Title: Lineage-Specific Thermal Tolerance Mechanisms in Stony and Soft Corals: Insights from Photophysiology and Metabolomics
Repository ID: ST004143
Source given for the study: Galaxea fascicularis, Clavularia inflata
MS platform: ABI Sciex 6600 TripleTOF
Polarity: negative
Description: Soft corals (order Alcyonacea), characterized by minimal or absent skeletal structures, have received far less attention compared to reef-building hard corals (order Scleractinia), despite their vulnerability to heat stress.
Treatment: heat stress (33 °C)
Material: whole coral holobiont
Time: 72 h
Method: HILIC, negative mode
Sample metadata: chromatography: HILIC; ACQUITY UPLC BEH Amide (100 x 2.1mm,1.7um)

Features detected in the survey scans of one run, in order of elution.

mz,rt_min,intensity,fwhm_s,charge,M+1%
848.415,5.98,4.5e3,4,-,-
865.457,5.98,3.8e3,5,-,-
827.915,5.99,3.1e4,6,1,16
794.934,5.99,2.4e4,8,-,-
1072.920,5.99,2.2e4,7,-,-
1003.902,5.99,1.6e4,7,1,31
806.914,5.99,1.5e4,8,-,-
1085.910,5.99,1.4e4,6,1,56
566.039,5.99,1.4e4,3,-,-
742.452,5.99,1.1e4,6,-,-
402.034,5.99,1.0e4,7,-,-
1021.443,5.99,9.6e3,2,2,97
1011.930,5.99,9.4e3,5,-,-
1116.928,5.99,8.6e3,5,-,-
1057.877,5.99,8.5e3,4,-,-
320.032,5.99,8.0e3,7,-,-
1096.890,5.99,6.8e3,6,-,-
660.450,5.99,6.7e3,7,-,-
836.009,5.99,6.0e3,6,-,-
373.008,5.99,5.5e3,6,-,-
600.955,5.99,5.0e3,11,-,-
425.998,5.99,4.1e3,6,-,-
722.457,6.00,3.1e4,6,-,-
939.446,6.00,1.7e4,5,2,68
1003.912,6.00,1.4e4,6,-,-
225.023,6.00,1.3e4,7,-,-
958.936,6.00,1.3e4,6,-,-
693.437,6.00,1.0e4,7,-,-
730.472,6.00,1.0e4,6,-,-
607.468,6.00,9.6e3,7,-,-
1045.405,6.00,7.9e3,6,2,91
537.013,6.00,7.8e3,4,-,-
836.441,6.00,7.6e3,6,-,-
1068.882,6.00,7.3e3,5,-,-
994.886,6.00,6.2e3,6,-,-
291.006,6.00,6.1e3,6,-,-
657.498,6.00,6.1e3,4,-,-
504.973,6.00,5.6e3,8,-,-
1098.886,6.00,5.3e3,3,-,-
1093.931,6.00,4.9e3,5,-,-
410.001,6.00,4.5e3,11,-,-
1091.968,6.01,3.4e4,6,1,37
1020.946,6.01,2.9e4,4,1,32
1073.928,6.01,2.5e4,6,1,49
845.463,6.01,2.4e4,5,-,-
565.968,6.01,2.4e4,8,-,-
962.904,6.01,1.5e4,7,-,-
545.967,6.01,1.5e4,6,-,-
968.470,6.01,1.3e4,5,2,96
1167.910,6.01,1.2e4,5,-,-
1154.920,6.01,1.2e4,7,-,-
992.418,6.01,1.1e4,5,2,137
1062.442,6.01,1.0e4,5,2,80
1009.470,6.01,9.3e3,3,-,-
910.426,6.01,9.2e3,6,2,93
1156.437,6.01,8.4e3,4,-,-
795.431,6.01,7.9e3,5,-,-
1064.896,6.01,6.7e3,4,-,-
1139.393,6.01,6.5e3,4,-,-
1096.874,6.01,5.5e3,8,-,-
823.956,6.02,2.9e4,6,-,-
898.446,6.02,2.7e4,5,-,-
1073.920,6.02,2.6e4,7,1,49
833.480,6.02,2.5e4,4,-,-
927.466,6.02,2.5e4,2,-,-
857.437,6.02,2.5e4,6,-,-
1130.956,6.02,2.3e4,5,1,86
1061.947,6.02,2.3e4,4,1,35
996.983,6.02,2.3e4,2,2,66
794.942,6.02,2.1e4,2,-,-
1138.897,6.02,2.1e4,3,-,-
955.985,6.02,2.1e4,4,-,-
1155.928,6.02,2.0e4,4,1,48
1044.906,6.02,1.9e4,6,1,38
917.937,6.02,1.7e4,5,-,-
775.439,6.02,1.7e4,7,-,-
1078.984,6.02,1.6e4,3,-,-
739.498,6.02,1.6e4,4,-,-
1126.916,6.02,1.5e4,6,-,-
1021.455,6.02,1.5e4,2,-,-
780.495,6.02,1.4e4,4,2,116
1143.952,6.02,1.4e4,4,-,-
1033.428,6.02,1.4e4,4,-,-
1115.428,6.02,1.2e4,3,2,205
648.470,6.02,1.2e4,6,-,-
1185.449,6.02,1.2e4,4,-,-
594.987,6.02,1.1e4,6,-,-
1179.895,6.02,1.0e4,4,1,36
142.996,6.02,1.0e4,11,-,-
1091.469,6.02,9.9e3,2,-,-
304.058,6.02,9.7e3,7,-,-
1074.425,6.02,9.7e3,5,2,129
1050.467,6.02,9.4e3,3,-,-
1026.001,6.02,9.2e3,4,-,-
870.928,6.02,8.9e3,4,-,-
918.442,6.02,8.0e3,4,-,-
1144.455,6.02,7.7e3,3,-,-
1103.467,6.02,7.5e3,3,-,-
1040.937,6.02,7.4e3,4,-,-
549.276,6.02,7.3e3,4,-,-
